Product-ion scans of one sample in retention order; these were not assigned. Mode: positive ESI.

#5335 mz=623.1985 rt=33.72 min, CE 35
# ProductMz | intensity
207.051 | 4
237.076 | 7
255.027 | 100

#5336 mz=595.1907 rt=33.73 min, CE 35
# ProductMz | intensity
189.027 | 52
207.033 | 100
577.209 | 13

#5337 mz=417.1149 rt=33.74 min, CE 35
# ProductMz | intensity
208.166 | 9
213.160 | 7
251.176 | 7
255.014 | 100
293.007 | 9
373.267 | 19
381.214 | 20
398.248 | 27
399.284 | 45
408.102 | 13

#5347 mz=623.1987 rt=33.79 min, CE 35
# ProductMz | intensity
237.121 | 7
255.034 | 100
416.878 | 7

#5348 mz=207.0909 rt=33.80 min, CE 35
# ProductMz | intensity
189.047 | 100

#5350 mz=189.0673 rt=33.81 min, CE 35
# ProductMz | intensity
145.031 | 11
146.981 | 100

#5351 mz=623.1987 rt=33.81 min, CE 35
# ProductMz | intensity
207.064 | 4
237.071 | 6
255.045 | 100
416.903 | 6

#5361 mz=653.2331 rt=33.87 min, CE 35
# ProductMz | intensity
188.982 | 42
206.239 | 12
207.066 | 100

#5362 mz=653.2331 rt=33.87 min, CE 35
# ProductMz | intensity
189.109 | 39
207.066 | 100

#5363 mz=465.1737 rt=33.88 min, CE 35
# ProductMz | intensity
144.979 | 8
163.027 | 19
270.855 | 4
302.914 | 8
320.259 | 22
320.943 | 99
321.979 | 7
338.839 | 100
446.299 | 4
447.082 | 4

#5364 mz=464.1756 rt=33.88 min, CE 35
# ProductMz | intensity
144.946 | 9
162.979 | 22
303.063 | 8
320.117 | 15
320.988 | 100
338.887 | 80

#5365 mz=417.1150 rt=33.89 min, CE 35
# ProductMz | intensity
251.147 | 64
255.035 | 100
287.073 | 14
345.175 | 19
350.146 | 12
363.028 | 16
370.207 | 30
371.191 | 21
399.297 | 70
408.093 | 41

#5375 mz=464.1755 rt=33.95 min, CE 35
# ProductMz | intensity
144.917 | 9
163.044 | 18
266.751 | 4
288.069 | 4
302.896 | 9
320.225 | 21
320.933 | 100
338.870 | 86
428.902 | 5

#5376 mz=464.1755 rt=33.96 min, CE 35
# ProductMz | intensity
145.014 | 8
162.871 | 21
302.889 | 9
320.248 | 19
320.966 | 100
322.018 | 7
338.857 | 94
339.948 | 5
446.876 | 6

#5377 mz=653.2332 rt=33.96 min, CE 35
# ProductMz | intensity
189.096 | 50
206.120 | 9
207.060 | 100
634.327 | 6

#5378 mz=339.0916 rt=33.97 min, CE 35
# ProductMz | intensity
145.067 | 5
162.959 | 17
177.071 | 8
284.751 | 6
292.199 | 6
293.167 | 9
302.310 | 6
303.036 | 11
320.287 | 30
321.031 | 100

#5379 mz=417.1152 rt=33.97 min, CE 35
# ProductMz | intensity
251.241 | 55
255.078 | 100
345.031 | 68
352.402 | 20
362.332 | 21
370.380 | 17
380.919 | 38
398.471 | 63
399.351 | 83
407.712 | 96

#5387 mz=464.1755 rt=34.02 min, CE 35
# ProductMz | intensity
144.983 | 7
162.903 | 22
302.862 | 6
320.115 | 12
320.921 | 100
338.376 | 13
339.066 | 59
356.165 | 4

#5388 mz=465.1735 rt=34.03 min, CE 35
# ProductMz | intensity
145.025 | 7
162.879 | 19
266.945 | 4
302.883 | 8
320.330 | 26
320.981 | 96
322.002 | 7
338.876 | 100
339.907 | 5
447.113 | 6

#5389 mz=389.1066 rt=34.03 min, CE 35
# ProductMz | intensity
175.073 | 8
207.009 | 9
249.174 | 11
267.261 | 12
299.235 | 9
301.298 | 9
322.305 | 17
353.120 | 51
371.198 | 100
380.781 | 9

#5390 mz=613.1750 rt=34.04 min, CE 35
# ProductMz | intensity
310.978 | 22
361.407 | 5
451.210 | 12
475.340 | 16
493.167 | 8
559.230 | 5
568.259 | 5
577.269 | 51
594.180 | 6
595.346 | 100

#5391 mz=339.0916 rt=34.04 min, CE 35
# ProductMz | intensity
162.972 | 16
248.747 | 6
291.138 | 8
293.293 | 9
298.048 | 6
303.081 | 16
320.109 | 31
321.161 | 100
326.886 | 5
330.280 | 7

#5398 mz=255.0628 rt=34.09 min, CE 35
# ProductMz | intensity
121.025 | 31
139.028 | 8
237.007 | 100

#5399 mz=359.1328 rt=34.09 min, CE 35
# ProductMz | intensity
150.981 | 8
153.178 | 7
169.083 | 6
180.969 | 6
295.059 | 6
312.993 | 100
323.185 | 11
329.250 | 5
341.266 | 28

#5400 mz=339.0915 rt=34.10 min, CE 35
# ProductMz | intensity
159.097 | 7
162.950 | 15
215.013 | 6
293.265 | 11
295.292 | 6
302.764 | 9
309.131 | 9
320.279 | 32
321.114 | 100
330.173 | 8

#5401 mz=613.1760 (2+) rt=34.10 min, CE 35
# ProductMz | intensity
311.159 | 27
451.342 | 20
463.118 | 7
475.123 | 13
559.367 | 10
577.254 | 53
579.277 | 7
582.506 | 8
594.499 | 20
595.357 | 100

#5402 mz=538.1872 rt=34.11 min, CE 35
# ProductMz | intensity
207.119 | 21
230.984 | 20
249.136 | 30
284.883 | 20
313.092 | 36
345.133 | 50
353.031 | 58
358.879 | 100
363.042 | 22
380.913 | 23

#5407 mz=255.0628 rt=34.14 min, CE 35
# ProductMz | intensity
120.957 | 32
139.061 | 8
208.987 | 4
237.049 | 100

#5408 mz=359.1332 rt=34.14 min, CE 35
# ProductMz | intensity
151.048 | 8
153.038 | 5
169.102 | 10
181.159 | 4
313.043 | 100
315.222 | 5
323.213 | 4
341.267 | 25

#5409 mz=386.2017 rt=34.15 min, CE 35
# ProductMz | intensity
115.060 | 7
236.878 | 22
258.221 | 16
258.930 | 33
295.050 | 100
298.184 | 9
340.297 | 7
368.429 | 37
369.052 | 42
377.071 | 12

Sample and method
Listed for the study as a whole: Petroselinum crispum, blank sample
MS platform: LTQ-FT (Thermo Fisher Scientific)
Sample: cultivar: Paramount; tissue: root; organism: Petroselinum crispum; treatment: cultivation shelf grown, 15N labeled
Data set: LC-MS analysis of parsley
